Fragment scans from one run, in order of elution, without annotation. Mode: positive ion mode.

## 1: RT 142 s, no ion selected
* '150.100' '12'
* '156.100' '2'
* '194.000' '100'

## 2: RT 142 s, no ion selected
* '150.100' '9'
* '156.100' '1'
* '194.000' '100'

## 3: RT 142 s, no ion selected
* '150.100' '6'
* '156.100' '2'
* '194.000' '100'

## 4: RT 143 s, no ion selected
* '150.100' '6'
* '194.000' '100'

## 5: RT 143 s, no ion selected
* '150.100' '5'
* '194.000' '100'
* '208.000' '1'

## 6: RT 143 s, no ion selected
* '150.100' '7'
* '194.000' '100'

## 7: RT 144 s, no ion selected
* '150.100' '6'
* '194.000' '100'

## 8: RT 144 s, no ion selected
* '150.100' '5'
* '156.100' '1'
* '194.000' '100'
* '208.000' '1'

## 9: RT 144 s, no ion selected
* '150.100' '8'
* '156.100' '1'
* '194.000' '100'

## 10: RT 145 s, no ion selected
* '150.100' '10'
* '194.000' '100'
* '208.000' '1'

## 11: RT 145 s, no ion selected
* '150.100' '8'
* '156.100' '1'
* '194.000' '100'

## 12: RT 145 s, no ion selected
* '150.100' '7'
* '156.100' '2'
* '194.000' '100'

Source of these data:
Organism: Mus musculus
Instrument: Waters Xevo-TQ-S
Preparation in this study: Frozen liver (~25 mg) extracted with methanol:water:chloroform with 13C/15N amino acid internal standards; polar phase dried, reconstituted in tributylamine/acetic acid; ion-pair reversed-phase UPLC (HSS T3) on Xevo TQ-S.
Sample: treatment: vehicle control; method: ion-pair reversed phase LC-MS/MS, Xevo TQ-S; dose: 0.0 microgram per kilogram; material: Liver; time: 28 days
Title: Prj171 Mm TCDD RDDR-28D Male
Accession: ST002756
